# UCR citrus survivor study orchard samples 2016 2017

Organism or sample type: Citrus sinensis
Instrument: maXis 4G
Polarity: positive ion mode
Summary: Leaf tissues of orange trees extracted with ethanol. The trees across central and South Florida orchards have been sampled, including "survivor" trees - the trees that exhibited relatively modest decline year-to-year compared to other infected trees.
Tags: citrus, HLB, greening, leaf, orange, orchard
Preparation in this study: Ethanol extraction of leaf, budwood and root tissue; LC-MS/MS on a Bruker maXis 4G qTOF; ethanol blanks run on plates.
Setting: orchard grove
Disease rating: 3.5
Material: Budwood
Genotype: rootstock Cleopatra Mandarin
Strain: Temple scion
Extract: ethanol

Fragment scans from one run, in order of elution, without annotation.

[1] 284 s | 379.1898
159.007 1000 | 379.190 251 | 95.009 104 | 160.012 47 | 161.005 29

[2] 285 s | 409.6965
409.697 1000 | 130.064 138 | 395.698 51 | 331.672 34 | 360.185 31 | 345.171 28 | 360.674 25 | 170.058 22 | 131.066 22 | 396.201 21 | 374.682 18 | 204.082 16 | 374.167 16 | 403.208 16 | 339.154 16 | 299.047 15 | 347.170 14 | 370.880 14

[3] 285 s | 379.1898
159.007 1000 | 379.189 241 | 95.010 107 | 160.008 41 | 161.001 35 | 260.189 24

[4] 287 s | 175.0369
175.037 1000 | 171.048 325 | 153.037 321 | 91.053 221 | 162.045 213 | 144.081 175 | 170.044 154 | 125.001 150 | 133.977 121 | 120.011 112 | 147.041 108 | 130.035 100 | 156.958 100 | 157.076 79 | 122.031 75 | 157.102 75 | 95.084 71 | 132.011 62

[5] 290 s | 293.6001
282.091 1000 | 283.096 335 | 251.067 279 | 232.046 228 | 131.044 222 | 185.090 209 | 201.067 209 | 215.084 209 | 261.026 203 | 272.109 203 | 171.119 196 | 175.047 196 | 284.779 196 | 142.015 190 | 128.972 184 | 219.098 184 | 223.147 184 | 95.011 177

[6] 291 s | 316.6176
282.093 1000 | 294.103 275 | 273.088 79 | 305.105 68 | 283.109 56 | 291.100 56 | 260.100 52 | 285.101 44 | 175.037 43 | 200.081 42 | 149.058 38 | 296.104 36 | 251.094 35 | 246.080 32 | 273.308 31 | 187.031 29 | 259.092 28 | 193.083 28

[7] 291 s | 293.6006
282.094 1000 | 273.087 521 | 291.104 521 | 260.095 290 | 251.090 226 | 143.095 198 | 149.808 180 | 240.085 180 | 84.960 175 | 154.029 166 | 189.068 147 | 211.093 143 | 269.103 143 | 95.011 138 | 174.073 138 | 216.087 138 | 199.068 134 | 253.075 134

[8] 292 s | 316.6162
282.093 1000 | 294.105 220 | 291.097 110 | 273.088 92 | 285.102 90 | 149.058 79 | 251.094 70 | 207.082 63 | 260.095 54 | 283.109 52 | 305.110 52 | 268.091 39 | 220.088 38 | 239.075 34 | 281.132 34 | 296.108 32 | 284.815 31 | 214.067 30

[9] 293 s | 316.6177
282.092 1000 | 294.102 233 | 149.059 201 | 205.069 161 | 291.096 136 | 305.119 134 | 212.056 110 | 229.082 98 | 282.784 89 | 268.099 85 | 207.074 83 | 261.079 81 | 273.091 81 | 283.110 81 | 263.059 78 | 314.045 78 | 262.107 76 | 296.104 76

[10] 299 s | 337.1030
337.107 1000 | 294.917 125 | 308.909 108 | 211.061 84 | 223.078 77 | 228.066 75 | 161.129 73 | 306.900 73 | 219.075 67 | 235.973 65 | 319.214 65 | 133.066 62 | 192.947 62 | 111.969 60 | 251.098 60 | 157.097 56 | 293.168 56 | 320.903 54

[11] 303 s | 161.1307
161.129 1000 | 133.099 150 | 81.068 144 | 119.084 117 | 95.086 106 | 105.067 85 | 119.065 70 | 109.089 61 | 145.173 59 | 117.072 49 | 120.082 44 | 113.957 42

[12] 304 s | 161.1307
161.131 1000 | 105.067 141 | 119.085 97 | 91.050 93 | 107.086 93 | 81.067 87 | 129.061 79 | 131.080 77 | 79.056 55 | 136.949 55 | 107.060 53 | 115.005 51 | 145.988 46 | 93.070 38

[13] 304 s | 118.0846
118.084 1000 | 105.022 77

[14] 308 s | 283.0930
283.095 1000 | 168.960 113 | 194.952 104 | 261.933 96 | 281.220 87 | 191.943 84 | 211.021 84 | 250.907 78 | 247.082 72 | 259.070 72 | 270.918 70 | 136.007 67 | 195.050 67 | 263.051 67 | 174.977 64 | 279.031 64 | 281.180 64 | 162.998 61

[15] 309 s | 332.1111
302.064 1000 | 332.116 709 | 317.093 379 | 259.055 220 | 149.055 167 | 284.047 160 | 296.909 138 | 289.876 131 | 284.928 117 | 299.078 113 | 185.049 96 | 270.099 96 | 219.079 92 | 199.037 89 | 279.039 89 | 243.055 85 | 274.068 85 | 185.130 78

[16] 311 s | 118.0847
118.084 1000 | 96.994 76 | 100.074 73 | 94.941 55

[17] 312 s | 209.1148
194.093 1000 | 209.117 707 | 168.076 523 | 143.995 245 | 195.097 186 | 162.006 177 | 184.969 167 | 153.060 138 | 125.986 124 | 194.069 122 | 110.037 99 | 186.961 99 | 163.077 92 | 151.076 67 | 178.096 64 | 185.956 64 | 123.083 55 | 161.055 55

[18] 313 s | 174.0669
150.013 1000 | 132.003 314 | 122.019 195 | 155.190 191 | 172.063 182 | 151.981 159 | 149.169 150 | 97.987 146 | 136.023 141 | 163.059 141 | 118.013 123 | 164.043 123 | 155.050 118 | 156.961 118 | 167.188 109 | 110.974 105 | 168.028 100 | 115.954 95

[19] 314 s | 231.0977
231.100 1000 | 184.839 137 | 181.101 112 | 218.074 112 | 168.088 104 | 105.071 100 | 185.043 100 | 157.100 92 | 186.912 92 | 195.048 92 | 159.038 88 | 195.953 83 | 183.962 79 | 198.976 79 | 188.038 71 | 209.953 67 | 211.077 54

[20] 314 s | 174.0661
150.013 1000 | 145.036 238 | 132.006 230 | 155.045 230 | 136.025 215 | 149.989 149 | 172.071 130 | 157.957 123 | 123.021 103 | 122.022 100 | 166.028 100 | 88.014 92 | 97.992 84 | 166.939 77 | 163.033 73 | 133.922 57

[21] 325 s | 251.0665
251.066 1000

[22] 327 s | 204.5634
160.016 1000 | 161.037 576 | 172.020 556 | 179.042 354 | 192.035 333 | 193.057 250 | 192.017 236 | 199.042 236 | 123.116 229 | 184.051 215 | 111.041 208 | 170.042 194 | 122.025 188 | 131.973 188 | 190.034 188 | 115.025 181 | 202.061 174 | 152.033 167

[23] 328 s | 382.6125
371.104 1000 | 266.068 682 | 380.107 318 | 257.063 303 | 275.073 298 | 303.053 217 | 229.084 177 | 372.105 125 | 362.099 122 | 285.042 96 | 187.038 68 | 267.072 57 | 248.057 52 | 175.037 52 | 211.075 43 | 381.112 40 | 213.053 33 | 267.035 33

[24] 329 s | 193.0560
161.034 1000 | 170.041 779 | 152.030 459 | 179.046 413 | 193.057 395 | 184.050 205 | 171.042 110 | 148.024 99 | 166.039 82 | 124.031 77 | 135.042 75 | 133.026 68 | 152.199 68 | 181.061 64 | 131.973 62 | 152.006 57 | 172.057 57 | 172.019 55

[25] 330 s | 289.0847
275.073 1000 | 266.069 828 | 257.063 264 | 229.083 181 | 251.067 119 | 269.078 62 | 248.058 56 | 175.036 55 | 161.034 53 | 152.032 48 | 285.039 48 | 276.072 47 | 287.079 47 | 230.091 44 | 211.073 44 | 278.080 43 | 183.080 42 | 155.081 37

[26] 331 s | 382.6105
371.104 1000 | 266.069 395 | 380.108 273 | 257.061 190 | 275.075 189 | 303.052 147 | 229.084 137 | 362.100 90 | 211.076 70 | 372.105 61 | 248.059 53 | 321.060 47 | 381.107 45 | 285.041 44 | 175.034 36 | 267.068 36 | 187.037 28 | 189.057 27

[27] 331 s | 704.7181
251.066 1000 | 476.137 796 | 371.103 518 | 266.068 330 | 269.077 314 | 257.065 209 | 479.142 190 | 477.138 168 | 380.111 141 | 252.071 127 | 362.096 113 | 229.082 107 | 275.074 107 | 480.147 77 | 303.054 61 | 372.110 57 | 285.042 47 | 251.025 36

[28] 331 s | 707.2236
251.066 1000 | 476.138 522 | 269.076 397 | 479.144 299 | 371.103 298 | 252.069 149 | 266.069 147 | 380.105 142 | 477.140 135 | 257.063 100 | 480.147 89 | 275.072 69 | 229.085 57 | 362.101 52 | 303.050 51 | 496.662 34 | 285.041 30 | 485.140 29

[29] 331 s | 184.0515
170.039 1000 | 179.046 570 | 161.034 512 | 182.051 261 | 152.030 162 | 173.046 90 | 143.021 79 | 162.038 62 | 173.068 62 | 166.071 59 | 155.085 57 | 159.961 54 | 127.020 51 | 145.033 51 | 167.218 51 | 164.116 48 | 174.064 44 | 133.039 43

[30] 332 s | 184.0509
161.035 1000 | 170.040 802 | 179.047 466 | 159.965 310 | 152.030 220 | 133.979 183 | 162.804 168 | 115.057 142 | 170.013 138 | 171.045 134 | 134.023 123 | 179.006 119 | 141.070 112 | 172.020 108 | 174.971 104 | 182.049 104 | 167.015 101 | 128.061 93

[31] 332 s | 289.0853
275.073 1000 | 266.068 675 | 229.082 360 | 257.062 333 | 251.069 259 | 175.040 154 | 211.070 144 | 267.069 140 | 179.045 119 | 248.059 99 | 285.041 93 | 161.036 91 | 187.075 91 | 221.023 91 | 187.036 88 | 279.008 86 | 185.052 84 | 287.080 84

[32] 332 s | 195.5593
170.041 1000 | 193.056 893 | 161.034 639 | 179.047 378 | 152.029 366 | 182.049 290 | 184.053 252 | 162.029 107 | 133.041 101 | 173.047 73 | 191.056 63 | 174.969 54 | 179.081 54 | 180.029 50 | 180.056 45 | 183.050 45 | 123.005 42 | 124.032 41

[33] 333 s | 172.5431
150.012 1000 | 161.037 629 | 170.038 457 | 102.973 186 | 160.992 163 | 130.008 104 | 122.017 86 | 132.008 86 | 84.957 81 | 126.095 81 | 130.034 72

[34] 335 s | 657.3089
657.311 1000 | 413.175 189 | 453.207 100 | 267.118 72 | 414.185 70 | 229.087 55 | 187.104 32 | 227.092 28 | 285.970 28 | 209.078 27 | 227.122 27 | 245.138 23 | 558.296 21 | 525.321 21 | 454.216 20 | 503.351 20 | 169.083 20 | 201.127 18

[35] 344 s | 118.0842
118.082 1000 | 78.987 117

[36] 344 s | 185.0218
161.035 1000 | 170.037 839 | 182.050 753 | 180.015 419 | 162.999 409 | 164.037 355 | 134.130 323 | 158.000 312 | 128.065 301 | 129.070 290 | 173.012 290 | 175.027 280 | 117.965 269 | 125.023 269 | 166.087 269 | 156.043 258 | 164.024 258 | 177.980 247

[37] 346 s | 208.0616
185.047 1000 | 194.053 485 | 208.060 383 | 176.042 166 | 84.959 109 | 199.057 106 | 158.027 99 | 154.076 94 | 158.071 78 | 125.981 76 | 179.031 73 | 187.078 71 | 206.059 71 | 161.028 62 | 170.026 61 | 199.236 61 | 197.004 59 | 184.972 55

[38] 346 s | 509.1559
281.077 1000 | 251.068 373 | 299.090 270 | 269.078 189 | 282.079 86 | 386.107 77 | 305.085 75 | 401.115 69 | 300.090 66 | 259.091 55 | 252.069 53 | 296.075 39 | 322.102 37 | 401.079 35 | 509.155 35 | 227.067 34 | 257.057 28 | 270.078 26

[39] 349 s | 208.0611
185.047 1000 | 194.050 736 | 208.058 484 | 199.052 345 | 176.040 212 | 114.970 196 | 197.054 183 | 138.015 165 | 143.997 131 | 168.078 113 | 184.966 102 | 198.067 94 | 155.034 86 | 162.007 81 | 170.018 81 | 199.786 81 | 143.083 79 | 183.087 79

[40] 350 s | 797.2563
281.077 1000 | 539.169 348 | 299.087 283 | 282.081 140 | 540.175 123 | 300.089 72 | 322.104 43 | 536.662 40 | 281.023 33 | 283.086 24 | 416.121 22 | 536.167 21

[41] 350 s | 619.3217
361.233 1000 | 362.238 206 | 281.077 106 | 259.171 53 | 299.093 37 | 203.067 26 | 361.144 23 | 363.233 22 | 616.457 22 | 419.364 21 | 376.670 21 | 125.054 20

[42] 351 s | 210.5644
185.046 1000 | 208.058 754 | 194.050 661 | 197.056 302 | 182.072 234 | 206.065 202 | 186.051 194 | 198.056 173 | 176.039 169 | 199.150 169 | 199.778 157 | 200.046 157 | 143.090 153 | 147.019 141 | 171.073 133 | 153.036 129 | 195.055 129 | 197.087 117

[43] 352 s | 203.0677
203.068 1000 | 175.037 708 | 193.059 288 | 147.078 274 | 179.041 156 | 97.077 151 | 127.057 132 | 170.017 132 | 191.060 118 | 171.095 109 | 181.089 99 | 105.068 94 | 121.063 94 | 147.041 94 | 178.977 94 | 176.968 71 | 147.111 66 | 176.043 61

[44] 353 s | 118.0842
118.084 1000 | 105.517 101

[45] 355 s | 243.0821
175.037 1000 | 241.083 335 | 113.963 318 | 189.049 273 | 227.073 269 | 153.066 224 | 128.062 220 | 228.076 171 | 131.047 159 | 147.042 155 | 217.078 143 | 131.973 139 | 177.048 139 | 235.897 131 | 199.065 127 | 203.068 127 | 98.985 118 | 85.062 114

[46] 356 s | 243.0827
227.071 1000 | 175.037 886 | 131.970 284 | 217.088 258 | 134.015 210 | 129.067 201 | 189.053 175 | 230.065 175 | 199.072 144 | 203.066 144 | 97.990 131 | 158.977 131 | 228.073 131 | 115.989 127 | 157.063 122 | 169.028 114 | 172.084 109 | 193.922 109

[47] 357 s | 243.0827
227.072 1000 | 175.036 796 | 113.965 780 | 128.061 763 | 186.067 712 | 131.973 695 | 159.045 542 | 83.086 475 | 219.075 475 | 239.929 475 | 172.115 424 | 181.061 424 | 220.064 424 | 119.081 407 | 231.735 407 | 134.010 390 | 161.081 390 | 168.060 390

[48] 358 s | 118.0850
118.086 1000 | 96.995 50

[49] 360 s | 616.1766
616.175 1000 | 557.164 287 | 498.151 166 | 558.164 95 | 499.150 93 | 555.168 38 | 614.144 30 | 500.154 28 | 497.118 23 | 603.536 22 | 482.056 22 | 528.133 22 | 614.180 22 | 573.312 21 | 559.158 20 | 182.827 19 | 362.868 19 | 486.185 19

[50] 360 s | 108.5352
87.004 1000 | 96.010 356 | 77.997 203

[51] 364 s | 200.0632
177.048 1000 | 168.043 522 | 186.053 346 | 159.039 213 | 158.001 165 | 176.014 90 | 176.042 88 | 128.063 82 | 182.071 70 | 153.069 69 | 145.064 67 | 148.028 64 | 158.972 55 | 106.989 54 | 138.964 51 | 173.065 51 | 139.057 49 | 159.942 45

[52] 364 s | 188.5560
131.049 1000 | 177.047 449 | 159.021 368 | 159.049 309 | 161.102 287 | 186.066 243 | 98.971 228 | 103.054 184 | 185.041 184 | 83.010 147 | 187.033 147 | 129.073 132 | 184.030 96

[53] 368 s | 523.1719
265.082 1000 | 281.078 267 | 266.085 160 | 259.095 104 | 261.101 63 | 416.119 60 | 299.086 60 | 296.081 58 | 282.078 57 | 260.098 56 | 262.102 46 | 521.154 37 | 287.077 32 | 521.665 24 | 401.115 23 | 408.120 23 | 521.646 20

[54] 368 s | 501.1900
259.095 1000 | 273.062 202 | 243.098 152 | 260.099 142 | 189.054 88 | 272.051 75 | 205.046 71 | 217.046 45 | 244.054 37 | 231.063 34 | 217.086 31 | 201.049 24 | 229.084 23 | 259.053 23 | 216.063 22 | 202.060 20 | 203.074 20

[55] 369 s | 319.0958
305.086 1000 | 296.079 742 | 287.073 349 | 259.095 336 | 281.077 254 | 299.087 96 | 278.070 94 | 229.052 76 | 241.084 60 | 315.052 55 | 185.048 52 | 260.101 52 | 308.079 48 | 198.065 44 | 293.033 39 | 317.100 39 | 176.042 34 | 217.048 33

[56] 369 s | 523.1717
265.082 1000 | 281.075 222 | 266.086 146 | 259.095 105 | 416.117 93 | 287.078 91 | 296.080 74 | 521.648 72 | 299.089 65 | 425.129 64 | 261.101 54 | 401.113 52 | 410.118 44 | 521.136 35 | 507.496 32 | 498.992 31 | 282.082 30 | 333.061 30

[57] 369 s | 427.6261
416.120 1000 | 296.082 519 | 379.070 490 | 287.080 333 | 425.128 304 | 407.119 283 | 333.063 266 | 278.071 225 | 259.095 212 | 305.087 191 | 417.126 167 | 361.048 116 | 217.052 113 | 296.050 96 | 229.048 92 | 189.056 89 | 415.913 80 | 206.050 78

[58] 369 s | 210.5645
176.041 1000 | 185.046 832 | 208.060 551 | 194.051 276 | 167.033 268 | 197.056 150 | 188.051 133 | 186.048 120 | 177.042 89 | 143.995 74 | 199.054 69 | 149.022 67 | 147.021 64 | 158.021 58 | 115.059 51 | 176.213 45 | 176.990 45 | 122.892 41

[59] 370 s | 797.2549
281.076 1000 | 539.168 340 | 299.087 217 | 282.080 102 | 540.171 81 | 541.179 39 | 293.948 31 | 221.039 22 | 300.095 22 | 539.104 22 | 542.280 22

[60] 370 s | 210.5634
185.046 1000 | 208.060 806 | 176.039 662 | 194.049 306 | 199.051 302 | 206.051 223 | 167.034 183 | 197.056 173 | 176.145 144 | 144.028 126 | 164.181 122 | 179.045 119 | 193.955 119 | 155.039 115 | 130.998 112 | 158.029 112 | 175.093 104 | 160.157 101

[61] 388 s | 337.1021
337.102 1000 | 294.919 141 | 270.940 85 | 238.114 80 | 205.135 68 | 201.159 66 | 169.095 63 | 304.920 61 | 276.899 59 | 91.054 56 | 285.105 56 | 288.890 56 | 144.980 54 | 161.130 54 | 281.924 54 | 302.910 52 | 197.150 49 | 315.103 47

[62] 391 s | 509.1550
509.158 1000 | 267.062 389 | 479.842 174 | 281.076 160 | 449.832 146 | 251.073 128 | 265.085 125 | 436.883 125 | 356.018 122 | 149.074 111 | 301.795 111 | 435.945 111 | 467.882 111 | 341.077 108 | 456.524 108 | 482.972 108 | 491.221 108 | 209.036 104

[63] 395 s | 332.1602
332.163 1000 | 229.080 171 | 300.901 131 | 175.039 98 | 227.081 89 | 330.014 79 | 233.018 77 | 301.022 77 | 298.102 75 | 158.960 70 | 176.045 70 | 185.049 63 | 229.049 61 | 144.088 58 | 228.078 58 | 327.907 58 | 182.066 56 | 263.107 56

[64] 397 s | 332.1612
332.164 1000 | 264.100 130 | 105.033 122 | 308.903 122 | 149.055 106 | 277.989 106 | 312.832 98 | 136.919 92 | 289.087 92 | 228.073 89 | 276.896 81 | 200.076 76 | 211.950 76 | 189.057 73 | 84.953 70 | 83.048 68 | 306.901 65 | 243.863 62

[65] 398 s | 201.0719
178.056 1000 | 201.075 529 | 187.063 430 | 176.977 324 | 171.048 229 | 192.062 184 | 177.966 164 | 192.885 164 | 170.967 152 | 165.082 148 | 161.133 143 | 147.173 135 | 156.973 135 | 158.966 119 | 169.057 119 | 173.092 111 | 190.063 111 | 174.989 102

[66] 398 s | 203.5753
178.056 1000 | 187.061 674 | 201.072 635 | 190.065 396 | 169.051 207 | 192.067 74 | 199.071 73 | 185.058 48 | 187.909 48 | 171.043 46 | 149.034 45 | 192.243 43 | 191.049 42 | 181.015 40 | 189.053 40 | 190.996 39 | 169.166 37 | 183.064 35

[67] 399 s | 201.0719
178.055 1000 | 187.061 473 | 201.076 235 | 192.064 142 | 176.977 86 | 169.053 80 | 159.036 74 | 187.029 64 | 194.994 57 | 190.073 54 | 183.190 51 | 128.079 50 | 192.166 48 | 136.089 44 | 199.073 43 | 149.978 40 | 184.209 40 | 145.125 38

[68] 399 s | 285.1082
283.091 1000 | 245.109 705 | 267.104 705 | 159.075 654 | 282.098 654 | 254.021 539 | 187.064 500 | 229.085 487 | 233.011 487 | 275.104 449 | 211.073 436 | 218.956 423 | 239.024 423 | 239.911 423 | 253.057 423 | 241.067 410 | 269.028 410 | 197.065 397

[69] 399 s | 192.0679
178.056 1000 | 187.061 747 | 190.065 288 | 169.051 146 | 192.064 91 | 171.046 77 | 131.881 61 | 131.048 52 | 181.072 52 | 134.009 45 | 182.008 45 | 186.983 45 | 149.032 41 | 156.092 40 | 157.045 38 | 169.025 36 | 179.002 35 | 189.989 32

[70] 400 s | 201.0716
178.055 1000 | 187.062 710 | 201.075 257 | 176.979 195 | 194.991 185 | 192.069 165 | 199.068 133 | 190.063 115 | 149.032 113 | 148.052 85 | 160.047 83 | 173.058 80 | 188.089 75 | 182.052 67 | 198.080 63 | 158.966 62 | 161.039 58 | 140.070 55

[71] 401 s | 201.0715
178.055 1000 | 187.059 900 | 201.068 525 | 169.050 379 | 192.068 207 | 179.064 118 | 180.786 118 | 162.043 82 | 190.074 82 | 199.077 82 | 198.079 80 | 174.069 78 | 195.027 78 | 176.974 76 | 129.032 73 | 160.046 71 | 194.985 71 | 158.962 69

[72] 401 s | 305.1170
291.106 1000 | 282.102 255 | 245.115 85 | 267.097 85 | 292.107 52 | 229.085 47 | 303.113 46 | 285.112 41 | 269.034 37 | 262.067 34 | 273.096 29 | 282.315 28 | 294.110 23 | 254.074 22 | 300.109 21 | 283.099 20

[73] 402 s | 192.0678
178.055 1000 | 187.060 235 | 190.068 221 | 169.051 142 | 186.059 97 | 170.048 95 | 149.061 90 | 148.047 77 | 180.051 72 | 186.089 72 | 143.049 70 | 178.161 65 | 141.071 63 | 162.041 56 | 173.055 54 | 149.937 52 | 188.969 52 | 172.057 47

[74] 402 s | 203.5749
187.063 1000 | 178.057 942 | 201.069 389 | 190.066 288 | 169.054 144 | 197.029 97 | 151.037 90 | 141.023 73 | 181.045 71 | 141.073 69 | 191.835 69 | 149.032 67 | 192.064 67 | 170.046 62 | 178.193 62 | 123.041 58 | 129.975 56 | 188.036 56
